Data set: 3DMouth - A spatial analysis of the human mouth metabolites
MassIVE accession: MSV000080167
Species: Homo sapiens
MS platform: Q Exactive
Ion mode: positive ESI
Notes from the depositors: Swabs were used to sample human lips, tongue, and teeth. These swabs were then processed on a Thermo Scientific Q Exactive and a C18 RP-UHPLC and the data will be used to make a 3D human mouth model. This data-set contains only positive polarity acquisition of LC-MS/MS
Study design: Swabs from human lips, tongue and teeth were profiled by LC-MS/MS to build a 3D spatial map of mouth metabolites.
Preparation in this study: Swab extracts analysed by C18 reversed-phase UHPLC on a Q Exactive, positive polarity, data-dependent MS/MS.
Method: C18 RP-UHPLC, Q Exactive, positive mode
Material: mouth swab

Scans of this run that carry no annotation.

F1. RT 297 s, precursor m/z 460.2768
#m/z	relative abundance
103.0757	1000
104.0790	54
109.0318	34
135.0473	62
147.0472	61
147.1015	365
148.1051	31
163.0606	28
167.0555	27
181.0710	85
207.0866	198
208.0872	39
251.1125	57
263.1129	31

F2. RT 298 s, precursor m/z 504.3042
#m/z	relative abundance
95.0163	33
103.0757	1000
104.0790	54
115.0755	34
147.0471	66
147.1015	259
159.1015	32
163.0603	25
181.0709	63
191.0732	46
207.0866	128
208.0875	24
251.1127	98
263.1127	30

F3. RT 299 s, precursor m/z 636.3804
#m/z	relative abundance
87.0445	34
89.0602	49
95.0164	42
103.0757	1000
104.0790	55
115.0756	40
117.0912	31
147.0472	147
147.1015	270
159.1017	35
181.0709	38
191.0733	66
207.0866	54
251.1127	47

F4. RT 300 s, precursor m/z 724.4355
#m/z	relative abundance
87.0446	48
89.0602	70
103.0757	1000
104.0790	50
115.0755	47
117.0912	52
147.0472	114
147.1015	271
155.0702	154
173.0809	49
191.0733	55
207.0866	56
217.1068	51
344.1302	71

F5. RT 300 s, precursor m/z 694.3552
#m/z	relative abundance
83.0497	66
111.0443	175
127.0755	45
129.0547	43
155.0702	1000
156.0736	131
173.0809	261
217.1070	279
218.1104	43
261.1331	57
389.1807	36
433.2069	46
649.3062	174
650.3102	33

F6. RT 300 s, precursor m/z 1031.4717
#m/z	relative abundance
83.0497	80
111.0443	218
149.0709	134
155.0702	1000
156.0737	89
173.0808	435
193.0972	224
213.1021	91
217.1069	362
231.1125	89
259.1075	372
365.1704	186
389.1803	94
433.2065	172

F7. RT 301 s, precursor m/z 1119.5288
#m/z	relative abundance
83.0497	76
111.0444	190
149.0710	122
155.0703	1000
156.0737	80
173.0809	272
193.0972	189
213.1020	86
217.1070	291
231.1126	80
259.1077	298
261.1332	74
365.1704	116
433.2070	125

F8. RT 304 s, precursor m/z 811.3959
#m/z	relative abundance
83.0498	53
101.0601	509
103.0758	57
111.0444	161
155.0703	1000
156.0737	103
173.0809	251
217.1070	335
261.1331	76
317.1592	103
389.1798	58
433.2067	219
434.2104	61
649.3076	57

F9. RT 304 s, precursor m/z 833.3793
#m/z	relative abundance
83.0497	91
101.0601	55
111.0443	430
129.0547	167
147.0651	46
155.0702	1000
156.0736	84
173.0808	406
175.0751	53
217.1069	342
229.1069	129
389.1802	75
433.2070	103
833.3773	483

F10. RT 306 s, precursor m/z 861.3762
#m/z	relative abundance
111.0443	229
149.0710	343
155.0702	1000
156.0736	83
173.0808	250
175.0866	88
193.0971	301
217.1070	317
219.0762	432
241.0970	93
259.1075	293
303.1338	83
365.1703	257
433.2066	113

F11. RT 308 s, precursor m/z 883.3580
#m/z	relative abundance
111.0443	55
129.0549	20
155.0703	333
156.0739	27
173.0809	131
217.1070	137
219.0766	24
261.1377	21
389.1799	29
433.2067	71
649.3101	21
709.3161	19
735.2948	18
883.3578	1000

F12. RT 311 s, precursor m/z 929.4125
#m/z	relative abundance
83.0497	68
111.0443	198
127.0754	42
155.0701	1000
156.0735	84
173.0808	293
217.1069	340
219.0762	422
220.0794	47
261.1329	64
281.1128	52
389.1804	54
433.2065	140
649.3065	47

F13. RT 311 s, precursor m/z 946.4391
#m/z	relative abundance
83.0497	55
111.0443	180
155.0702	1000
156.0735	84
173.0808	296
217.1069	382
219.0762	445
220.0795	57
261.1331	84
281.1127	69
389.1801	60
433.2065	184
435.1740	49
649.3063	78

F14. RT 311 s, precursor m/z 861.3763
#m/z	relative abundance
107.0705	78
111.0443	244
149.0709	369
155.0701	1000
173.0808	307
175.0866	95
193.0970	302
213.1019	86
217.1069	370
219.0762	444
259.1075	372
323.1131	85
365.1702	265
433.2063	164

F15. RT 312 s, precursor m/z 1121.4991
#m/z	relative abundance
89.0284	16
111.0451	20
155.0708	125
156.0749	18
173.0820	26
217.1084	48
219.0798	23
473.2026	19
637.9366	20
726.1191	19
839.7211	17
1121.4979	1000

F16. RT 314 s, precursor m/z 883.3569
#m/z	relative abundance
83.0505	23
111.0444	57
129.0561	17
149.0729	21
155.0702	300
173.0808	124
217.1070	111
219.0763	60
261.1331	24
389.1801	40
433.2074	59
558.2283	18
735.3110	19
883.3575	1000

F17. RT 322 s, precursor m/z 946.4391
#m/z	relative abundance
83.0497	58
111.0443	203
155.0702	1000
156.0735	87
173.0808	295
217.1069	378
219.0762	480
220.0795	57
261.1329	84
281.1128	77
325.1390	59
389.1803	55
433.2066	185
649.3060	76

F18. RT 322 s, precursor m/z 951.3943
#m/z	relative abundance
155.0723	10
759.3591	8
777.3666	5
907.4036	19
908.3981	10
951.3936	1000

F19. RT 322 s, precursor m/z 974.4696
#m/z	relative abundance
111.0443	159
155.0702	1000
156.0737	77
173.0809	304
217.1070	427
219.0764	490
220.0796	51
261.1331	101
281.1130	92
325.1390	60
389.1806	68
433.2065	229
435.1745	64
649.3062	110

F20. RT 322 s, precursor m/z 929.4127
#m/z	relative abundance
111.0443	181
155.0702	1000
156.0735	83
173.0809	293
217.1070	438
219.0763	470
220.0796	59
261.1331	99
281.1129	89
325.1391	71
389.1804	73
433.2067	214
435.1747	58
649.3061	91

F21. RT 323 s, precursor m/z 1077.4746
#m/z	relative abundance
111.0443	224
149.0710	307
155.0702	1000
156.0736	81
173.0809	269
175.0504	75
175.0868	98
193.0972	250
213.1020	100
217.1070	312
219.0763	339
259.1075	326
365.1705	175
433.2067	101

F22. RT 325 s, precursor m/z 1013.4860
#m/z	relative abundance
83.0497	75
111.0444	211
149.0711	90
155.0702	1000
156.0736	81
173.0809	217
193.0974	153
217.1071	192
231.1127	161
241.0971	85
251.0802	243
259.1076	438
303.1338	128
361.1168	301

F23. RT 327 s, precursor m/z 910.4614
#m/z	relative abundance
83.0497	59
111.0443	145
127.0755	37
129.0547	39
155.0702	1000
156.0736	55
173.0808	216
217.1069	227
261.1328	30
389.1801	50
433.2066	64
821.3806	29
865.4054	188
866.4090	38

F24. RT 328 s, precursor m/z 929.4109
#m/z	relative abundance
83.0497	62
111.0443	195
155.0702	1000
156.0736	94
173.0808	281
217.1069	356
219.0763	437
220.0798	50
261.1331	74
281.1128	63
325.1387	59
389.1800	49
433.2066	147
649.3058	58

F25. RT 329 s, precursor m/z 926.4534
#m/z	relative abundance
83.0497	63
111.0443	147
127.0755	45
129.0547	38
155.0702	1000
156.0735	90
173.0808	240
217.1069	228
261.1330	42
389.1802	46
433.2066	58
865.4053	54
866.4088	41
909.4324	53

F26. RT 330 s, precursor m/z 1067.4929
#m/z	relative abundance
83.0497	89
111.0443	306
129.0547	134
155.0702	1000
156.0735	69
173.0808	409
185.0808	75
200.2372	190
201.2407	98
217.1069	317
229.1069	85
389.1804	73
401.1802	227
433.2068	105

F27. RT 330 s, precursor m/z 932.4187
#m/z	relative abundance
83.0502	11
103.0769	35
111.0456	48
155.0703	150
156.0756	41
173.0831	32
217.1103	48
219.0793	38
257.0911	41
297.0528	12
433.2108	13
461.4511	11
472.9789	11
932.4173	1000

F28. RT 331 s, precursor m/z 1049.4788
#m/z	relative abundance
83.0497	93
101.0601	47
111.0443	374
127.0756	45
129.0547	135
155.0702	1000
156.0736	85
173.0808	360
175.0778	43
217.1069	268
229.1069	86
389.1803	65
433.2060	69
1049.4824	43

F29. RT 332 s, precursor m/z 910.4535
#m/z	relative abundance
83.0497	67
111.0443	165
127.0754	48
129.0547	38
155.0702	1000
156.0735	104
173.0808	221
199.0963	30
217.1069	209
218.1103	28
261.1329	44
389.1801	48
433.2068	57
865.4057	79

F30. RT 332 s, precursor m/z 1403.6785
#m/z	relative abundance
83.0497	71
111.0443	155
127.0755	44
129.0547	50
155.0702	1000
156.0735	67
173.0808	248
199.0965	31
217.1069	281
261.1330	91
389.1805	53
433.2066	120
477.2328	38
649.3063	64

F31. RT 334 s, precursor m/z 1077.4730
#m/z	relative abundance
111.0443	235
149.0709	289
155.0701	1000
156.0735	77
173.0808	241
175.0868	76
193.0970	257
217.1069	275
219.0762	351
241.0969	87
259.1074	279
303.1335	80
365.1703	191
433.2065	86

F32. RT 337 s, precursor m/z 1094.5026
#m/z	relative abundance
111.0443	223
149.0709	299
155.0702	1000
156.0737	89
173.0808	261
175.0867	78
193.0971	245
217.1069	291
219.0763	335
231.1123	83
241.0968	68
259.1075	319
365.1703	175
433.2067	79

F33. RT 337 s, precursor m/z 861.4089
#m/z	relative abundance
103.0756	17
111.0447	28
123.0933	12
149.0730	22
155.0702	107
173.0832	31
217.1073	27
219.0798	16
259.1115	18
270.2747	12
270.3152	391
271.3184	65
433.2061	16
861.4080	1000

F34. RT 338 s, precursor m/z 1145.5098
#m/z	relative abundance
83.0497	75
111.0443	179
127.0754	46
129.0546	51
155.0701	1000
156.0736	78
173.0808	266
217.1069	292
219.0762	356
220.0796	42
261.1328	63
389.1800	51
433.2065	113
649.3063	40

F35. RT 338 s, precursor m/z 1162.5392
#m/z	relative abundance
83.0497	71
111.0443	174
127.0755	44
129.0547	49
155.0702	1000
156.0736	81
173.0808	265
217.1069	321
219.0763	372
261.1331	67
281.1130	45
389.1800	49
433.2066	122
649.3058	51

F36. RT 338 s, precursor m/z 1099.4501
#m/z	relative abundance
83.0505	19
111.0454	59
113.0609	13
129.0557	12
149.0729	20
155.0701	370
173.0812	93
217.1078	101
219.0760	94
389.1857	14
433.2128	23
647.2499	16
925.4216	21
1099.4572	1000

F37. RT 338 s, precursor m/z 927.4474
#m/z	relative abundance
83.0497	60
111.0443	162
127.0754	44
129.0547	48
155.0702	1000
156.0736	86
173.0809	283
199.0965	34
217.1069	311
219.0767	36
261.1331	87
389.1802	80
433.2068	122
649.3072	39

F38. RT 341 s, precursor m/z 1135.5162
#m/z	relative abundance
103.0764	32
123.1435	9
155.0719	47
173.0836	11
173.1379	11
270.3153	476
271.3185	109
469.2137	10
472.0870	11
478.4996	11
685.3164	16
788.0295	10
841.1348	10
1135.5140	1000

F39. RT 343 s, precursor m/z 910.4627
#m/z	relative abundance
83.0497	57
103.0757	44
111.0444	206
127.0769	33
129.0547	59
155.0703	1000
156.0737	74
173.0808	278
217.1070	293
261.1333	55
389.1802	67
433.2072	122
865.4102	124
866.4100	51

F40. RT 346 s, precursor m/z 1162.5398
#m/z	relative abundance
83.0497	62
111.0443	178
129.0546	47
155.0701	1000
156.0735	79
173.0808	266
217.1069	305
219.0762	379
261.1330	67
281.1128	46
325.1389	49
389.1801	46
433.2064	116
649.3058	48

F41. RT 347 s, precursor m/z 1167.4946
#m/z	relative abundance
111.0456	18
155.0702	61
156.0758	22
157.0766	7
173.0832	20
217.1102	17
219.0800	15
220.0814	11
543.2549	7
975.4531	6
993.4607	8
1123.5098	7
1124.5282	15
1167.4928	1000

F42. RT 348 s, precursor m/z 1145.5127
#m/z	relative abundance
83.0496	71
111.0442	178
127.0754	45
155.0701	1000
156.0734	76
173.0807	254
217.1068	296
219.0761	359
261.1328	66
281.1126	47
325.1389	49
389.1801	50
433.2063	113
649.3057	45

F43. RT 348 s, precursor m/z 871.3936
#m/z	relative abundance
83.0496	26
103.0758	51
111.0443	78
129.0562	24
149.0710	59
155.0702	336
156.0734	35
173.0808	105
193.0971	24
217.1069	105
219.0799	21
261.1330	23
433.2074	52
871.3927	1000

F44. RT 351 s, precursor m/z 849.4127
#m/z	relative abundance
83.0497	79
101.0601	49
111.0443	240
127.0755	39
129.0547	86
155.0702	1000
156.0736	84
173.0808	438
174.0843	42
217.1069	314
227.1274	40
389.1801	111
433.2065	68
849.4118	52

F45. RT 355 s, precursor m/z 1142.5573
#m/z	relative abundance
83.0497	63
101.0600	21
111.0443	159
113.0599	22
127.0754	46
129.0547	43
155.0702	1000
156.0736	85
173.0808	225
199.0965	32
217.1069	198
261.1332	38
389.1805	42
433.2067	52

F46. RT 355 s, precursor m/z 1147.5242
#m/z	relative abundance
83.0506	39
111.0456	138
129.0562	47
155.0703	799
156.0760	135
173.0834	156
199.0993	37
217.1073	198
218.1131	50
219.0789	131
220.0827	43
433.2107	35
434.2195	33
1147.5145	1000

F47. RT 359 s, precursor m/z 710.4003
#m/z	relative abundance
87.0446	45
89.0602	82
103.0757	1000
104.0791	47
147.0472	98
147.1015	252
155.0702	203
169.0345	57
173.0809	67
195.0503	204
217.1071	72
221.0658	64
225.0426	80
237.0793	79

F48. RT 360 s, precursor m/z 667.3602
#m/z	relative abundance
83.0497	77
89.0602	52
103.0758	419
111.0444	195
129.0548	59
147.1015	84
155.0703	1000
156.0736	153
173.0809	245
195.0503	107
217.1070	272
218.1103	52
649.3062	170
650.3101	145

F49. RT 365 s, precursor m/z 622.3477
#m/z	relative abundance
89.0602	74
103.0758	1000
111.0444	87
147.0473	117
147.1016	281
155.0703	263
173.0809	115
195.0504	71
217.1070	119
225.0427	54
237.0791	138
255.0898	71
281.1056	52
285.0096	57

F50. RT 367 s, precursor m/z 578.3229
#m/z	relative abundance
89.0602	62
95.0164	47
103.0758	1000
104.0791	49
147.0472	55
147.1015	239
155.0702	83
195.0503	42
225.0464	44
237.0791	182
238.0800	41
255.0899	75
281.1053	63
285.0095	53

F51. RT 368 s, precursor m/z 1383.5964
#m/z	relative abundance
81.9277	18
83.0501	27
111.0450	26
127.0762	18
155.0701	247
156.0750	75
173.0814	54
217.1082	25
218.1120	23
219.0782	78
552.3602	21
947.8015	22
1161.3958	24
1383.5963	1000

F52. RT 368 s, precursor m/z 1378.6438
#m/z	relative abundance
83.0497	69
111.0443	179
127.0755	44
129.0548	50
155.0702	1000
156.0736	68
173.0809	245
217.1070	288
219.0763	345
261.1330	61
281.1130	41
325.1391	47
389.1800	53
433.2068	96

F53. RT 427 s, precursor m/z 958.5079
#m/z	relative abundance
89.0602	97
103.0757	901
133.0860	59
147.1015	202
155.0702	194
268.9778	68
283.0301	238
285.0094	248
286.0103	63
297.0458	1000
298.0465	250
299.0435	82
301.0410	60
309.0457	63

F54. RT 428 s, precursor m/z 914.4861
#m/z	relative abundance
89.0601	83
103.0757	991
147.0470	64
147.1015	215
155.0702	188
173.0808	60
268.9780	55
283.0301	223
284.0308	55
285.0093	236
297.0457	1000
298.0464	281
299.0428	78
301.0405	63

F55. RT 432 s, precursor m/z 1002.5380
#m/z	relative abundance
89.0602	109
103.0757	997
133.0859	57
147.0470	75
147.1015	220
155.0702	154
268.9781	70
283.0301	242
285.0092	280
286.0103	79
297.0458	1000
298.0463	270
299.0435	76
301.0402	67

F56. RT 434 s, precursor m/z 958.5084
#m/z	relative abundance
89.0602	102
103.0757	942
147.0471	61
147.1015	195
155.0703	126
268.9776	62
283.0302	231
285.0089	232
286.0100	60
297.0458	1000
298.0463	257
299.0431	70
301.0408	69
303.0191	63

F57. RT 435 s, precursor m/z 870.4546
#m/z	relative abundance
89.0602	107
103.0758	908
133.0859	56
147.1015	177
155.0702	134
268.9785	49
283.0302	214
284.0299	57
285.0095	197
286.0099	56
297.0459	1000
298.0464	276
299.0428	86
301.0401	48

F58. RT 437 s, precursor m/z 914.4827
#m/z	relative abundance
89.0602	93
103.0757	941
133.0859	54
147.0471	61
147.1015	169
155.0702	103
283.0302	198
284.0305	53
285.0091	220
286.0097	53
297.0458	1000
298.0464	284
299.0432	73
303.0185	53

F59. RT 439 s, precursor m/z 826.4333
#m/z	relative abundance
89.0602	153
95.0163	52
103.0757	974
133.0860	76
147.0470	62
147.1015	173
155.0702	158
268.9778	55
283.0302	206
285.0095	193
286.0096	53
297.0458	1000
298.0466	266
299.0432	88

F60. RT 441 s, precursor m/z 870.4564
#m/z	relative abundance
83.0497	87
89.0602	88
103.0757	913
111.0443	254
147.1015	177
155.0702	1000
156.0737	85
173.0809	251
208.1017	87
217.1068	221
283.0302	193
285.0093	184
297.0457	961
298.0464	253

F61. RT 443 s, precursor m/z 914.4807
#m/z	relative abundance
89.0602	123
95.0164	62
103.0757	1000
133.0859	70
147.0471	75
147.1016	199
155.0702	136
173.0832	50
193.0975	52
283.0300	149
285.0143	119
297.0457	720
298.0466	193
299.0486	50

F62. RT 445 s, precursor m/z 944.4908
#m/z	relative abundance
89.0602	135
103.0757	392
111.0444	59
117.0911	35
133.0859	67
147.1015	116
155.0702	270
173.0807	68
217.1068	67
281.0505	70
283.0288	43
299.0614	1000
300.0621	277
301.0594	92

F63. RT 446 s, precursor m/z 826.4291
#m/z	relative abundance
89.0602	105
95.0164	55
103.0757	1000
104.0791	52
133.0860	64
147.0472	60
147.1015	202
155.0702	118
283.0301	180
285.0095	153
297.0458	966
298.0463	273
299.0431	77
301.0406	50

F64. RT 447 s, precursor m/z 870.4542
#m/z	relative abundance
89.0602	137
95.0164	71
103.0757	1000
111.0444	77
133.0861	81
147.0471	83
147.1014	200
155.0702	298
173.0811	93
283.0303	157
285.0141	157
297.0458	797
298.0464	222
299.0500	60

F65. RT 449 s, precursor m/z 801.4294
#m/z	relative abundance
87.0448	18
95.0164	26
103.0757	371
104.0791	30
111.0446	17
133.0860	38
147.0474	28
147.1015	77
155.0703	62
173.0833	23
217.1079	21
281.2471	38
359.0276	17
801.4273	1000

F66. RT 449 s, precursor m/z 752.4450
#m/z	relative abundance
87.0445	46
89.0602	122
103.0757	1000
104.0790	47
115.0756	45
133.0860	73
147.0471	103
147.1015	263
191.0732	44
207.0867	48
221.0840	52
239.0948	277
240.0954	63
752.4468	66

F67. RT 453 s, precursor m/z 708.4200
#m/z	relative abundance
89.0602	102
103.0757	1000
104.0790	49
115.0755	42
133.0859	54
147.0472	111
147.1015	236
191.0732	46
207.0866	53
221.0840	56
239.0948	281
240.0954	64
251.1126	42
708.4196	62

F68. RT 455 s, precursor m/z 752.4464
#m/z	relative abundance
87.0446	49
89.0602	128
103.0758	1000
104.0790	48
115.0756	46
133.0860	71
147.0472	100
147.1015	281
221.0840	56
239.0948	283
240.0956	63
299.0615	79
300.0622	48
752.4460	66

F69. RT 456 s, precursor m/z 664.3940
#m/z	relative abundance
89.0602	84
103.0757	1000
104.0790	51
133.0859	53
147.0471	125
147.1015	245
181.0709	44
191.0732	49
207.0865	61
221.0842	45
239.0947	241
240.0954	54
251.1127	53
664.3942	71

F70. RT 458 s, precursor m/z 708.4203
#m/z	relative abundance
89.0602	108
103.0757	1000
104.0790	46
115.0756	44
133.0860	59
147.0472	116
147.1015	258
191.0733	44
207.0866	50
221.0841	52
239.0948	260
240.0957	59
251.1127	49
708.4190	73

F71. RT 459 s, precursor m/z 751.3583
#m/z	relative abundance
87.0445	39
89.0602	184
103.0757	694
133.0859	109
147.0471	43
147.1015	172
155.0703	34
193.0968	35
239.0947	153
281.0503	65
283.0298	62
299.0614	1000
300.0620	292
301.0591	81

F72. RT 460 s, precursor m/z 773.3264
#m/z	relative abundance
89.0603	164
91.0578	83
95.0164	92
103.0758	1000
133.0858	77
147.0473	91
147.1016	157
155.0703	161
173.0833	58
217.1070	65
301.0595	90
302.0587	92
303.0567	113
344.9767	78

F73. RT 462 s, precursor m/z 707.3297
#m/z	relative abundance
89.0602	148
91.0579	40
95.0164	30
103.0757	657
133.0860	89
147.0473	54
147.1015	161
221.0840	37
239.0948	187
281.0504	67
283.0294	61
299.0615	1000
300.0620	300
301.0591	99

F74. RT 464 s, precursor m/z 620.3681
#m/z	relative abundance
89.0602	61
103.0757	1000
104.0790	51
115.0756	43
147.0471	116
147.1015	280
181.0709	53
191.0731	48
207.0867	98
221.0841	42
239.0948	233
240.0956	50
251.1126	93
620.3680	63

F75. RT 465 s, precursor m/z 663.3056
#m/z	relative abundance
89.0602	138
91.0579	45
95.0163	35
103.0757	691
133.0859	84
147.0471	66
147.1015	161
221.0842	38
239.0948	211
281.0504	62
283.0293	61
299.0615	1000
300.0620	304
301.0594	101

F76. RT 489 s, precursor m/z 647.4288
#m/z	relative abundance
89.0602	152
103.0757	1000
147.1014	188
149.0709	404
155.0701	562
173.0807	192
193.0970	192
217.1078	133
259.1076	215
309.2782	333
365.1702	495
366.1730	125
413.3158	261
457.3413	129

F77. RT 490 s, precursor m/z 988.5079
#m/z	relative abundance
89.0602	79
91.0579	126
95.0163	62
103.0757	1000
104.0791	51
107.0538	88
133.0860	56
147.0491	55
147.1015	197
155.0700	65
285.0143	74
359.0352	88
371.0646	386
372.0656	127

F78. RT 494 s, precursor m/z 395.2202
#m/z	relative abundance
116.9735	470
116.9860	267
158.9951	330
173.0108	638
174.9903	874
176.9880	270
177.0080	502
189.0057	975
203.0211	270
331.1776	1000
333.1729	311
349.1884	828
351.1838	285
367.1983	273

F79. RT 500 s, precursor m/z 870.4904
#m/z	relative abundance
87.0446	47
89.0602	129
91.0578	58
95.0163	44
103.0757	1000
104.0790	47
115.0755	47
117.0912	48
133.0859	70
147.0472	88
147.1015	246
225.0428	307
226.0433	60
227.0218	54

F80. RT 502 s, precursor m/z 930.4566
#m/z	relative abundance
89.0602	178
91.0579	480
103.0757	833
133.0860	101
147.1016	219
268.9780	108
285.0095	532
286.0094	130
303.0198	94
355.0697	1000
356.0702	342
357.0681	123
373.0803	166
374.0816	60

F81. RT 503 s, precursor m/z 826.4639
#m/z	relative abundance
87.0446	48
89.0602	109
91.0578	59
95.0163	41
103.0757	1000
104.0790	47
133.0859	63
147.0471	99
147.1015	248
225.0427	330
226.0431	60
227.0220	54
237.0788	53
826.4638	42

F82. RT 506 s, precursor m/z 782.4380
#m/z	relative abundance
87.0446	40
89.0602	90
91.0578	51
103.0757	1000
104.0790	50
133.0860	49
147.0471	107
147.1015	240
191.0732	40
225.0427	314
226.0431	55
227.0214	53
237.0789	70
782.4374	47

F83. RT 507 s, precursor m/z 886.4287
#m/z	relative abundance
89.0602	146
91.0579	443
103.0757	819
133.0859	98
147.1015	198
268.9780	95
285.0095	502
286.0097	124
303.0199	85
355.0697	1000
356.0703	380
357.0680	109
373.0803	155
374.0807	54

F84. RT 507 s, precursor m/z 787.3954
#m/z	relative abundance
87.0445	18
89.0603	45
91.0581	21
95.0163	34
103.0758	368
104.0791	23
117.0911	15
133.0860	36
147.0472	28
147.1016	89
155.0701	25
184.0734	95
225.0420	14
787.3939	1000

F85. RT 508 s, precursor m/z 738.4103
#m/z	relative abundance
89.0602	83
91.0579	50
95.0163	40
103.0757	1000
104.0791	51
133.0860	50
147.0472	112
147.1015	231
191.0733	44
225.0428	237
226.0430	49
237.0790	73
255.0898	36
738.4119	39

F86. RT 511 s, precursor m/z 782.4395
#m/z	relative abundance
87.0447	41
89.0602	100
91.0578	78
103.0757	1000
104.0790	51
133.0859	57
147.0471	120
147.1015	266
191.0732	45
225.0427	265
226.0430	49
227.0218	46
237.0788	67
782.4389	40

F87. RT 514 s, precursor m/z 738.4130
#m/z	relative abundance
89.0602	69
91.0578	60
103.0757	1000
104.0790	50
133.0859	40
147.0471	116
147.1015	235
191.0733	48
225.0427	265
226.0431	54
227.0222	45
237.0789	82
255.0897	37
738.4117	48

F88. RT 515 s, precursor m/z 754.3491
#m/z	relative abundance
89.0602	105
91.0579	502
103.0757	526
133.0860	70
147.1015	138
268.9780	114
285.0095	552
286.0097	140
303.0200	92
309.2785	104
355.0697	1000
356.0703	371
357.0681	125
373.0803	153

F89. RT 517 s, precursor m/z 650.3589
#m/z	relative abundance
89.0602	48
91.0579	47
103.0757	1000
104.0790	53
147.0472	41
147.1015	241
181.0709	42
207.0866	60
225.0427	199
226.0432	36
237.0789	144
251.1125	38
255.0897	48
281.1053	47

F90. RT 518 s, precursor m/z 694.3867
#m/z	relative abundance
89.0602	77
91.0578	81
103.0757	1000
104.0790	47
147.0471	103
147.1015	242
191.0732	37
207.0866	41
225.0427	244
226.0429	41
227.0219	42
237.0790	112
255.0896	40
694.3858	39

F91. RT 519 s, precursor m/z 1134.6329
#m/z	relative abundance
89.0602	41
95.0162	44
103.0757	1000
104.0791	46
115.0755	34
147.0471	63
147.1014	242
167.0553	37
181.0736	44
207.0869	55
225.0464	39
237.0829	57
251.1125	29
299.0612	107
